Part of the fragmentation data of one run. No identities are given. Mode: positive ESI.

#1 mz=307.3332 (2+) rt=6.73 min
56.0496 (8), 81.0695 (4), 95.0853 (5), 149.0233 (10), 164.9203 (14), 259.3120 (22), 271.3120 (13), 289.3224 (100)

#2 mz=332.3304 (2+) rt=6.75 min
58.0652 (16), 67.0543 (2), 69.0697 (2), 81.0701 (3), 89.0218 (2), 91.0541 (41), 95.0854 (3), 109.1011 (2), 153.0034 (2), 154.0027 (2), 164.9193 (2), 171.0133 (9), 172.0136 (6), 224.1188 (3), 226.2526 (7), 239.1126 (4), 240.1138 (4), 240.2679 (33), 286.2374 (3), 308.2140 (3), 315.2162 (2), 332.3305 (100)

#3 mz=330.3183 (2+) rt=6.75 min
55.0180 (5), 55.0544 (12), 57.0700 (10), 58.9952 (9), 67.0542 (15), 69.0698 (33), 71.0856 (8), 76.0214 (22), 81.0697 (32), 83.0854 (27), 86.9897 (8), 87.0262 (28), 88.0392 (8), 95.0854 (38), 97.1010 (20), 101.0418 (16), 105.0002 (7), 109.1011 (22), 111.1166 (6), 116.0524 (10), 123.1167 (9), 145.0314 (5), 226.2524 (100), 241.1982 (15), 267.2130 (7), 284.2400 (61), 313.2193 (30), 330.3165 (38)

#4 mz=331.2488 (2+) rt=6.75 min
57.0700 (5), 58.9951 (5), 67.0542 (4), 69.0698 (11), 81.0697 (14), 83.0854 (9), 87.0261 (15), 95.0854 (10), 96.0886 (5), 97.1011 (6), 98.1044 (5), 98.9838 (18), 101.0421 (5), 109.1011 (7), 137.0088 (4), 153.0032 (26), 155.0184 (22), 171.0136 (100), 221.1015 (8), 223.1177 (17), 226.2524 (13), 227.2557 (35), 239.1123 (53), 242.2016 (6), 285.2430 (22), 307.2108 (17), 314.2204 (13), 331.2495 (55)

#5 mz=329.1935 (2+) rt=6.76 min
98.9839 (100), 106.1118 (9), 109.7162 (9), 123.0413 (14), 126.2457 (9), 164.9203 (20), 174.9919 (10)

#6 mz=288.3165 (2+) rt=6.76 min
53.9155 (2), 55.0544 (2), 56.0496 (9), 57.0698 (2), 57.2120 (2), 65.9847 (2), 67.0543 (5), 73.1950 (2), 79.0540 (3), 81.0698 (3), 82.0649 (2), 83.0853 (3), 88.0754 (4), 88.8068 (2), 93.0695 (3), 94.8839 (2), 95.0854 (6), 103.4025 (2), 106.0861 (9), 107.0860 (2), 121.1010 (2), 126.8444 (2), 132.5052 (2), 134.4539 (2), 135.1163 (2), 258.3054 (19), 270.3057 (17), 288.3161 (100)

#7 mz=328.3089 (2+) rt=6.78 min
51.4069 (3), 53.3372 (3), 77.0053 (3), 78.3019 (3), 91.9980 (4), 95.0157 (8), 98.9838 (7), 113.7816 (4), 117.0701 (4), 328.3083 (100)

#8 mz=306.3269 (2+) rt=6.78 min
56.0496 (8), 81.0697 (4), 95.0852 (5), 164.9200 (20), 171.0138 (6), 258.3052 (15), 270.3063 (11), 288.3163 (100)

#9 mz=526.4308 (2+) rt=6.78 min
50.4128 (10), 57.0700 (20), 60.1279 (13), 71.0855 (36), 85.1011 (24), 87.0442 (16), 89.0596 (100), 93.0705 (15), 101.1131 (13), 103.2259 (15), 107.9036 (14), 133.0857 (60), 177.1117 (24), 215.5825 (15), 303.8069 (14), 368.8279 (15), 370.7137 (15), 385.2712 (43), 410.5608 (13), 463.6023 (13), 465.9315 (14)

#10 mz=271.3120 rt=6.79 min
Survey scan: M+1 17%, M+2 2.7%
130.1589 (58), 172.1151 (9), 179.8579 (8), 199.8608 (8), 210.8097 (9), 228.2234 (8), 271.3116 (100)

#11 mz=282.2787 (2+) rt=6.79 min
252.2677 (6), 264.2680 (5), 267.9987 (4), 282.2785 (28), 284.0305 (25), 300.0616 (100)

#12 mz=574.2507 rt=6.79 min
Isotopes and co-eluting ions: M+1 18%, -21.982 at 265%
51.9975 (10), 89.0422 (12), 167.9798 (57), 176.9924 (15), 256.9012 (16), 272.0005 (12), 355.1823 (16), 355.2238 (16), 365.7271 (17), 463.2192 (100), 484.8880 (14), 485.1989 (28), 528.2431 (54), 574.2494 (52)

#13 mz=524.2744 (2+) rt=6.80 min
65.7409 (8), 83.1393 (8), 96.1521 (9), 98.9880 (10), 120.9665 (11), 164.0084 (16), 171.9693 (9), 186.5366 (10), 213.0577 (11), 215.1083 (9), 357.8020 (11), 383.2459 (13), 456.1767 (10), 463.2191 (15), 481.2323 (100)

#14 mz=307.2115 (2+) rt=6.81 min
56.0496 (8), 67.0542 (4), 81.0697 (4), 95.0854 (4), 259.3119 (19), 271.3118 (14), 289.3224 (100)

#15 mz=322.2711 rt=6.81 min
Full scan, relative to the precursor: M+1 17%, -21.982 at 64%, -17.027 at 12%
71.8757 (8), 157.1892 (10), 196.7665 (10), 322.2716 (100)

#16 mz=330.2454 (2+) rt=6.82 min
55.0178 (4), 55.0544 (7), 57.0700 (7), 58.9950 (5), 67.0543 (12), 69.0699 (20), 71.0853 (4), 76.0214 (16), 81.0697 (23), 83.0854 (19), 86.9897 (6), 87.0261 (23), 88.0216 (3), 88.0392 (8), 95.0854 (26), 97.1011 (15), 101.0418 (12), 105.0004 (4), 109.1011 (15), 111.1168 (4), 116.0527 (8), 123.1167 (7), 226.2525 (65), 241.1976 (10), 267.2125 (4), 284.2402 (43), 313.2186 (20), 330.2458 (100)

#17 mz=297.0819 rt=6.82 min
73.0467 (13), 91.0572 (17), 225.0424 (15), 265.0182 (9), 266.9984 (19), 281.0502 (57), 283.0298 (100)

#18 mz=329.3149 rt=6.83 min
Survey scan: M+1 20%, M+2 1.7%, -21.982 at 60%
50.9686 (1), 74.0240 (1), 84.0203 (1), 95.0157 (1), 98.9841 (6), 164.9196 (1), 329.3147 (100)

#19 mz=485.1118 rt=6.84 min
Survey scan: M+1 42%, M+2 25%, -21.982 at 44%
51.8939 (5), 71.1007 (6), 89.0588 (7), 126.9116 (8), 164.9207 (8), 168.0479 (8), 174.0285 (8), 203.0529 (13), 241.8489 (7), 254.7182 (7), 268.9644 (7), 274.2693 (7), 365.1044 (42), 485.1099 (100)

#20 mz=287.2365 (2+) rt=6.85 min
83.0854 (8), 95.0853 (7), 107.0855 (18), 109.1009 (23), 119.0853 (9), 121.1009 (24), 123.1166 (18), 133.1009 (8), 135.1165 (12), 147.1165 (8), 157.1011 (8), 159.1165 (14), 161.1323 (10), 171.1161 (9), 173.1322 (10), 175.1477 (8), 185.1328 (10), 199.1482 (10), 203.1429 (9), 213.1637 (8), 217.1583 (8), 227.1789 (10), 229.1954 (9), 231.1734 (8), 243.2102 (22), 245.2262 (7), 269.2254 (40), 287.2363 (100)

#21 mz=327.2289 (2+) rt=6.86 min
51.4501 (2), 57.0698 (4), 57.5145 (2), 68.0574 (2), 68.1776 (2), 77.0052 (8), 89.0598 (2), 95.0157 (29), 98.9840 (41), 103.0455 (2), 106.5441 (2), 109.1007 (2), 149.7941 (2), 174.9921 (4), 216.6317 (2), 239.0934 (2), 242.7180 (2), 275.1300 (3), 327.2292 (100), 346.7606 (2)

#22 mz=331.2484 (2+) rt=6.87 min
98.9841 (13), 153.0032 (21), 155.0190 (21), 171.0137 (100), 221.1021 (5), 223.1181 (15), 227.2558 (9), 239.1124 (46), 285.2430 (6), 307.2124 (16)

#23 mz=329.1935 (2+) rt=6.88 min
98.9840 (100), 123.0414 (6), 129.0183 (8), 133.0643 (8), 136.4777 (6), 164.9209 (11), 174.9917 (7), 197.0780 (12), 214.3331 (6), 236.4967 (6), 255.1197 (10), 332.4760 (6)

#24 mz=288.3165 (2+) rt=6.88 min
56.0496 (6), 67.0542 (5), 81.0697 (6), 83.0855 (5), 93.0696 (6), 95.0856 (5), 101.5032 (4), 106.0860 (9), 107.0854 (6), 109.1008 (10), 121.1003 (7), 122.1042 (7), 123.1168 (5), 135.1166 (8), 160.1192 (5), 162.1362 (5), 180.6671 (5), 182.6054 (4), 200.1516 (6), 214.1661 (5), 228.2320 (5), 230.1973 (4), 244.2143 (8), 246.2287 (5), 258.3055 (17), 270.2295 (18), 270.3061 (11), 288.3160 (100)

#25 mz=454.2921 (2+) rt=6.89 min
57.0336 (6), 57.0700 (14), 69.0698 (5), 71.0854 (14), 81.0698 (6), 83.0857 (4), 85.1011 (10), 95.0852 (8), 109.1010 (8), 257.2463 (5), 313.2729 (100)

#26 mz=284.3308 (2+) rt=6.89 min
58.4514 (1), 66.9197 (1), 70.9839 (2), 77.0097 (1), 77.0977 (2), 81.5666 (1), 83.0854 (2), 83.4833 (1), 89.4548 (1), 108.3459 (2), 156.8067 (2), 164.9202 (12), 220.6724 (2), 236.5058 (2), 262.1431 (2), 284.3308 (100), 286.0291 (4), 302.0589 (24)

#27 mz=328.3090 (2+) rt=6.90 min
51.1143 (9), 52.1711 (9), 55.2734 (9), 58.3347 (9), 59.9797 (8), 63.5469 (10), 64.1510 (10), 77.0051 (17), 89.4388 (10), 95.0158 (26), 98.9843 (18), 105.2018 (9), 116.3116 (10), 145.3524 (10), 225.0060 (10), 328.3083 (100)

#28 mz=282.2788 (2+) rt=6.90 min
267.9995 (5), 282.2784 (12), 284.0305 (24), 300.0617 (100)

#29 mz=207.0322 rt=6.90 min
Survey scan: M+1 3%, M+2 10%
60.0557 (80), 89.0572 (31), 91.0540 (47), 95.0855 (54), 123.1167 (38), 189.1646 (34), 207.0320 (100)

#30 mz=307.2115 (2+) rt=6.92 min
56.0497 (7), 81.0698 (4), 95.0854 (4), 164.9202 (10), 259.3119 (19), 271.3119 (12), 289.3225 (100)

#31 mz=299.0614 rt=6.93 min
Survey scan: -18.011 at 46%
61.0062 (5), 61.9038 (4), 73.0468 (9), 91.0573 (13), 164.9199 (6), 179.8505 (5), 223.2403 (5), 227.0404 (9), 268.9959 (19), 283.0492 (50), 285.0276 (100), 299.0612 (21)

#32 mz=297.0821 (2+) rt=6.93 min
281.0504 (11), 283.0300 (18), 299.0611 (100)

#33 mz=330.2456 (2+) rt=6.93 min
52.6705 (5), 53.3280 (7), 55.0541 (12), 57.0700 (9), 63.2265 (7), 67.0541 (10), 69.0698 (21), 71.0855 (7), 76.0214 (17), 81.0697 (25), 82.3527 (7), 83.0855 (24), 86.9900 (7), 87.0261 (25), 88.0217 (8), 95.0853 (24), 97.1017 (10), 98.9840 (17), 101.0418 (9), 109.1011 (24), 201.3256 (9), 226.2523 (85), 247.4575 (8), 284.2403 (49), 313.2190 (17), 323.7016 (8), 330.2460 (100)

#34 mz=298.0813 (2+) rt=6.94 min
282.0508 (11), 284.0300 (18), 300.0616 (100)

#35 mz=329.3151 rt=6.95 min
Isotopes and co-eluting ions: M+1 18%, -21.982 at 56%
98.9841 (21), 123.0413 (3), 129.0177 (2), 157.0119 (2), 164.9209 (2), 174.9928 (2), 197.0790 (2), 244.1628 (2), 255.1180 (2), 262.8891 (2), 329.3148 (100)

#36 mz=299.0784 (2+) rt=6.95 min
268.9963 (4), 283.0486 (10), 285.0273 (21), 301.0584 (100)

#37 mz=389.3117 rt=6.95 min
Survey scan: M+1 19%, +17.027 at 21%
60.0558 (100), 89.0745 (7), 112.0054 (7), 129.1285 (8), 143.9036 (8), 146.0934 (8)

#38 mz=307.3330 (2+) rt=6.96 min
56.0496 (7), 81.0698 (6), 164.9200 (15), 171.0135 (4), 259.3119 (20), 271.3116 (14), 289.3223 (100)

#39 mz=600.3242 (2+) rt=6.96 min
71.0855 (6), 85.9269 (4), 86.0962 (14), 94.7185 (4), 95.0853 (6), 104.1069 (100), 109.1012 (5), 146.9815 (20), 155.1430 (6), 313.2715 (13), 383.3167 (6), 411.3438 (14), 437.2011 (39), 459.2464 (93), 484.0785 (5), 518.3212 (23), 627.9396 (5)

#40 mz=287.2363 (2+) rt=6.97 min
81.0699 (8), 83.0856 (7), 107.0855 (19), 109.1008 (15), 119.0851 (11), 121.1009 (21), 123.1163 (13), 135.1163 (18), 147.1166 (11), 157.1008 (10), 159.1163 (13), 161.1322 (15), 163.1477 (7), 164.9207 (8), 171.1170 (10), 173.1330 (7), 185.1326 (12), 187.1479 (7), 203.1431 (8), 213.1631 (15), 217.1588 (10), 227.1796 (8), 229.1943 (12), 231.1738 (12), 243.2099 (23), 245.2247 (8), 269.2257 (45), 287.2365 (100)

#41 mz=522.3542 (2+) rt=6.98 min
86.0962 (6), 125.0001 (4), 184.0730 (100)

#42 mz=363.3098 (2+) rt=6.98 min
52.3729 (5), 52.4010 (4), 57.0700 (77), 69.0700 (8), 71.0856 (30), 82.5113 (5), 85.1011 (21), 85.2153 (5), 89.0595 (100), 113.5905 (6), 133.0857 (31), 149.0230 (56), 177.1116 (8), 178.1492 (6), 195.1211 (10)

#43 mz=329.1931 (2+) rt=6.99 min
53.8500 (5), 57.2513 (5), 57.9712 (6), 62.9819 (5), 67.3425 (5), 98.9841 (100), 103.2653 (6), 115.1220 (7), 129.0176 (7), 164.9196 (9), 174.9921 (9), 183.0626 (10), 197.0773 (7), 215.7729 (8), 255.1198 (10), 305.3008 (7), 329.1921 (15)

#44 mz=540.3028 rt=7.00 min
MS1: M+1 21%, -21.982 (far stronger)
232.1840 (5), 437.2028 (100)

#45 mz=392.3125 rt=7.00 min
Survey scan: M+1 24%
81.0184 (13), 91.9912 (7), 94.0264 (6), 126.0217 (6), 144.1829 (5), 150.0895 (6), 184.0730 (4), 204.8906 (4), 276.1929 (100), 300.0779 (5), 333.9868 (5)

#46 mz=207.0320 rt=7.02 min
52.9269 (26), 60.0557 (94), 89.0001 (36), 91.0540 (89), 95.0854 (47), 109.1014 (37), 129.0692 (51), 147.1163 (32), 149.0632 (38), 207.0320 (100)

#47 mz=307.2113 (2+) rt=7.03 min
56.0496 (6), 81.0697 (4), 93.0698 (5), 95.0853 (4), 164.9201 (26), 171.0139 (8), 239.1132 (5), 259.3118 (19), 271.3120 (14), 289.3226 (100)

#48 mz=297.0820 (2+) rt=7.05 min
281.0500 (10), 283.0299 (18), 299.0610 (100)

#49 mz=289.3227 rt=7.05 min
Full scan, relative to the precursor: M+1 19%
56.0496 (5), 153.0031 (21), 155.0188 (21), 171.0137 (100), 223.1178 (6), 239.1126 (13), 259.3123 (10), 271.3118 (8), 289.3224 (58)

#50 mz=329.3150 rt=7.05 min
53.9958 (3), 89.0990 (3), 98.9841 (46), 123.0411 (4), 164.9201 (7), 174.9915 (4), 183.0634 (4), 197.0786 (5), 214.2583 (3), 326.7061 (3), 329.3148 (100)

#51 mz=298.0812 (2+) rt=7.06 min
282.0515 (9), 284.0305 (19), 300.0617 (100)

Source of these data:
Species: Homo sapiens
Instrument: Thermo Q Exactive Orbitrap
Time: 24 hours
Method: reversed phase C18, positive mode
Treatment: 13C3 serine tracer
Material: lung cancer cells
Strain: A549
Genotype: wild type
Title: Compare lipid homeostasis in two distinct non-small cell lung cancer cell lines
